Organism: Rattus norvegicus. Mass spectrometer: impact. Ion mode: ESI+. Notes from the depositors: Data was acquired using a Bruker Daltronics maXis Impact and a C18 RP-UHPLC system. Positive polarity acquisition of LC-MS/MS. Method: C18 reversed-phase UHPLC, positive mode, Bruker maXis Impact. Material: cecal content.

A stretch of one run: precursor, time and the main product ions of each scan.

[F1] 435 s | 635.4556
Strong, above 20% of base peak: 355.214 / 337.205 | Medium, 5-20%: 356.217 / 338.206 / 635.448 | Weak, below 5%: 339.195 / 357.216 / 335.188

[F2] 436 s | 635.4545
Strong, above 20% of base peak: 355.214 / 337.206 | Medium, 5-20%: 356.218 / 338.207 / 635.451 / 339.190 | Weak, below 5%: 353.192 / 317.211 / 633.401 / 357.222 / 341.193 / 335.224

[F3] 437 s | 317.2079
Strong, above 20% of base peak: 315.111 / 237.064 / 238.072 / 223.063 / 297.102 / 105.033 | Medium, 5-20%: 314.104 / 298.086 / 224.065 | Weak, below 5%: 270.094 / 106.036 / 182.061 / 317.205

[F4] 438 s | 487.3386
Strong, above 20% of base peak: 485.307 / 487.337 | Medium, 5-20%: 313.272 | Weak, below 5%: 360.231 / 314.273 / 484.343 / 134.096 / 467.266 / 221.155 / 147.115

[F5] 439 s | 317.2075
Strong, above 20% of base peak: 315.112 / 237.063 / 223.061 / 238.070 | Medium, 5-20%: 297.099 / 105.033 / 314.102 / 92.049 / 269.110 / 239.073 | Weak, below 5%: 121.103 / 298.102 / 224.065 / 313.086 / 109.099 / 135.117

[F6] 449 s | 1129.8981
Strong, above 20% of base peak: 359.293 / 360.297 | Medium, 5-20%: 341.283 | Weak, below 5%: 323.272 / 342.287 / 361.300 / 149.132 / 249.183 / 195.137 / 263.199 / 169.121 / 163.147 / 177.164 / 223.169 / 209.152 / 237.184

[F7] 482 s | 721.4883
Strong, above 20% of base peak: 721.483 / 407.240 | Medium, 5-20%: 337.238 / 408.244 / 357.283 / 363.247 | Weak, below 5%: 364.251 / 321.240 / 421.223 / 421.331

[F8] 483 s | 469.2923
Strong, above 20% of base peak: 155.010 / 98.983 | Medium, 5-20%: 467.352 / 173.018 / 466.334 | Weak, below 5%: 229.049 / 294.318

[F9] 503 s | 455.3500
Strong, above 20% of base peak: 455.345 | Medium, 5-20%: 453.327 / 367.186

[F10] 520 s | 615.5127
Strong, above 20% of base peak: 613.442 / 315.190 / 343.222 / 615.510 | Medium, 5-20%: 344.223 / 335.168 / 316.193 / 337.166 | Weak, below 5%: 140.068 / 334.166 / 613.361 / 612.419 / 319.224

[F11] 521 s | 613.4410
Strong, above 20% of base peak: 613.441 / 315.189 / 343.222 | Medium, 5-20%: 316.194 / 344.225 / 611.427 | Weak, below 5%: 335.164 / 334.153 / 317.204 / 279.232 / 610.429 / 283.264 / 333.151

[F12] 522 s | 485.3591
Strong, above 20% of base peak: 485.358 | Medium, 5-20%: 483.378 / 482.366 / 483.340 | Weak, below 5%: 187.034

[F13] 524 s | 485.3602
Strong, above 20% of base peak: 485.359 | Medium, 5-20%: 483.376 / 187.037 / 482.368

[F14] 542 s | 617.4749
Strong, above 20% of base peak: 319.224 / 321.239 / 617.474 / 540.005 | Medium, 5-20%: 320.227 / 322.243 / 477.988 / 558.015 / 475.990 / 393.969 | Weak, below 5%: 455.984 / 413.977 / 615.463 / 331.952 / 415.973 / 614.446 / 351.958

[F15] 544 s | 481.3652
Strong, above 20% of base peak: 481.364 / 479.346 | Medium, 5-20%: 463.350 / 464.359 / 140.069 | Weak, below 5%: 329.242

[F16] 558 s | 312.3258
Strong, above 20% of base peak: 312.325 | Medium, 5-20%: 88.075

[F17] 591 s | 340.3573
Strong, above 20% of base peak: 340.358 | Medium, 5-20%: 88.076

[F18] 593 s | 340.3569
Strong, above 20% of base peak: 340.357 | Medium, 5-20%: 88.076

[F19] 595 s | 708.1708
Strong, above 20% of base peak: 708.169 / 706.486 / 357.068 / 223.064 / 356.069 / 358.066 / 706.163 / 355.067 / 361.026 / 301.062 / 359.026 | Medium, 5-20%: 300.067 / 225.043 / 299.064 / 302.060 / 360.025 / 431.083 / 374.108 / 285.010 / 224.064 / 286.998 / 362.034

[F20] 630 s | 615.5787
Strong, above 20% of base peak: 615.579 | Weak, below 5%: 558.020 / 612.413

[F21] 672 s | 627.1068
Strong, above 20% of base peak: 624.034 / 447.294 / 158.963 / 389.250 / 505.334 / 563.380 / 621.414 / 409.278 | Medium, 5-20%: 438.287 / 226.953 / 117.090 / 299.058 / 342.219 / 622.421 / 625.032 / 359.033 / 503.316 / 157.100 / 624.409 / 448.299 / 496.336 / 356.070

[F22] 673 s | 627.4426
Strong, above 20% of base peak: 624.035 / 355.067 / 447.291 / 621.418 / 563.369 / 505.333 / 438.287 / 409.269 / 223.065 / 496.842 / 448.300 / 380.748 / 299.072 / 117.092 / 371.241 / 356.069 / 467.811 / 285.013 / 389.238 / 625.041

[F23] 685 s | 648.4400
Strong, above 20% of base peak: 648.439 | Medium, 5-20%: 117.090 / 389.249 / 447.293 / 563.379 / 158.963 / 621.416 / 409.275 / 380.242 / 646.431 / 505.335 / 622.420 | Weak, below 5%: 157.104 / 409.769

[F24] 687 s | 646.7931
Strong, above 20% of base peak: 389.252 / 117.090 / 563.372 / 496.330 / 175.133 / 447.287 / 438.287 / 505.334 / 467.310 / 233.176 / 291.218 / 621.423 / 496.831 / 564.375 / 255.159 / 390.258 / 643.433 / 644.488

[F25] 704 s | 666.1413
Strong, above 20% of base peak: 158.966 / 226.950 / 663.438 / 90.976 / 447.289 / 313.194 / 371.243 / 117.090 / 621.427 / 351.226 | Medium, 5-20%: 157.103 / 563.372 / 583.388 / 331.210

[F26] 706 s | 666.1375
Strong, above 20% of base peak: 226.952 / 90.977 / 409.268 / 447.291 / 158.963 / 663.433 / 505.336 / 564.377 / 563.377 / 621.417 / 487.327 / 429.280 / 87.045 / 409.764 / 233.173 / 438.295 / 380.257 / 99.080 / 438.793

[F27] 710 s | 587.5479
Strong, above 20% of base peak: 587.550 | Weak, below 5%: 216.923 / 226.946 / 158.961

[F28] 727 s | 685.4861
Strong, above 20% of base peak: 158.962 / 226.951 / 447.298 / 505.341 / 467.315 / 331.211 / 389.260 / 157.103 / 525.348 / 216.922 / 233.173 / 409.262 / 621.413 / 554.363 / 496.333 / 679.458 / 380.250 / 381.247

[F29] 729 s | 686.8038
Strong, above 20% of base peak: 686.805 | Medium, 5-20%: 226.949 / 505.334 / 158.961 / 87.046 / 563.369 / 447.290 / 389.252 / 371.242 / 313.195 / 621.418 / 564.375 / 351.222 / 496.829 | Weak, below 5%: 409.771 / 206.138 / 683.433 / 506.338 / 439.288 / 186.120 / 216.925 / 438.291

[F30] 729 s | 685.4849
Strong, above 20% of base peak: 389.253 / 447.295 / 158.963 / 679.455 / 621.412 / 117.092 / 505.340 / 186.124 / 438.289 / 409.265 / 342.220 / 380.754 / 87.043 / 380.242 / 233.174 / 371.236 / 525.352 / 429.289 / 175.135 / 243.946 / 563.368 / 129.987
